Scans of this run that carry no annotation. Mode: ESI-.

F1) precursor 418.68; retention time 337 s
126.91 100

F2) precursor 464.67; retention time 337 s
126.91 100

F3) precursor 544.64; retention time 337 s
126.91 100

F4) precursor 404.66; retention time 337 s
126.90 100

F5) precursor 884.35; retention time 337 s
126.91 100
498.61 3

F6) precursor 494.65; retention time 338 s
126.90 44
160.92 31
238.84 29
240.83 70
242.83 58
252.75 100
254.63 27
254.75 35
334.87 28

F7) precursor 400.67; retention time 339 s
126.91 100

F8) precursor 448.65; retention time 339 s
126.91 100
158.84 5
160.84 10

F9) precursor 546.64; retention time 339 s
126.91 100

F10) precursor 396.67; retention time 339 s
126.91 100

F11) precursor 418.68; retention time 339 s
126.91 100

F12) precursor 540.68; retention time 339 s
126.90 100
218.99 10
346.84 10

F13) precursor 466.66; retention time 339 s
126.91 100

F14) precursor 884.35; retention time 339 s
126.91 100

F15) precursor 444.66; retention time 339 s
126.91 100
158.84 4

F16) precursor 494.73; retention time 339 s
126.90 100
240.83 64
242.83 53
250.75 100
252.75 36
252.75 32

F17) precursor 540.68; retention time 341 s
126.91 100
256.93 8
336.85 12
458.76 8

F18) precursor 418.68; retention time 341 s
115.73 13
126.91 100

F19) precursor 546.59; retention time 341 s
126.91 100

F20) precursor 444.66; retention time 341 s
126.91 100

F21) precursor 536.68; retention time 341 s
126.91 100
254.75 74
304.89 66
334.82 54
406.10 61

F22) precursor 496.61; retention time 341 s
126.91 100
350.94 18

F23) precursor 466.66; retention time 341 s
126.91 100

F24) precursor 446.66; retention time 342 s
126.91 100

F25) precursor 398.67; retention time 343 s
126.91 100
250.75 24

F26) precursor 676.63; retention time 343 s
261.00 100
420.84 97

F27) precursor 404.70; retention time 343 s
126.90 100

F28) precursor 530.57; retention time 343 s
112.98 10
126.91 100
193.05 9
248.76 20
250.75 72
252.75 56
372.74 20

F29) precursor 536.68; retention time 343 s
112.98 100
126.91 79
252.75 69
253.75 49
254.75 99

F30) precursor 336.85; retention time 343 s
126.91 100

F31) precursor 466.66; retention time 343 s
126.91 100
259.88 10

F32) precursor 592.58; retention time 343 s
126.90 100

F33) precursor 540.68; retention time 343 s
126.90 100
170.88 9
284.74 11
300.92 11
349.87 10
378.73 9

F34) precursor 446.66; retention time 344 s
126.91 100

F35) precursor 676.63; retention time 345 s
126.90 60
184.82 100
214.84 52
420.84 95

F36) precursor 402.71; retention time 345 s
126.90 100

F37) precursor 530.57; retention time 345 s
126.91 100
248.76 12
250.75 78
252.75 33
254.75 9
370.74 9
372.74 7

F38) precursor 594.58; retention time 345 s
126.91 100

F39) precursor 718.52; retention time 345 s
126.91 27
244.83 24
270.91 15
310.83 26
312.84 23
374.75 44
374.80 21
376.75 23
412.69 34
414.68 100
416.68 55
442.75 19
620.58 23

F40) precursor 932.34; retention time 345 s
126.91 100

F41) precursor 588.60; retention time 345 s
126.91 100

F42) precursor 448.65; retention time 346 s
126.91 100

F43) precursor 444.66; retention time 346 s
126.91 100

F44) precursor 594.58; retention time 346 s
126.91 100

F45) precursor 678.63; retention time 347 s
126.90 23
170.85 81
172.84 32
214.84 100
282.88 25
422.82 27

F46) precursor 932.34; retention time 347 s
126.91 100

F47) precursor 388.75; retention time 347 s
268.83 84
388.75 100

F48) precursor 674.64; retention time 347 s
393.07 100

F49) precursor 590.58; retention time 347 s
126.91 100

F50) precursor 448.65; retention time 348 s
126.91 100

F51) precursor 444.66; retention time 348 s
126.91 100

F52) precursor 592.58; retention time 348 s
126.91 100

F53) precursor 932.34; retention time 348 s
126.91 100

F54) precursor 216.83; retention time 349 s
172.84 100

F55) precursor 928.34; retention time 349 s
126.91 100

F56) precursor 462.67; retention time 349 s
126.91 100

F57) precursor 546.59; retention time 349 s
126.91 100

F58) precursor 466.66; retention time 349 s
126.91 100

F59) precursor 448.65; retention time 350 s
126.91 100

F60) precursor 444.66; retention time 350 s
126.91 100

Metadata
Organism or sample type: Asparagopsis taxiformis
Instrument: Bruker timsTOF
Sampling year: 2022
Material: gametophyte thalli
Time: Winter
Sample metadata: chromatography: Reversed phase; Phenomenex Kinetex C18 (50 x 2.1mm,1.7um); month: 12
Dataset: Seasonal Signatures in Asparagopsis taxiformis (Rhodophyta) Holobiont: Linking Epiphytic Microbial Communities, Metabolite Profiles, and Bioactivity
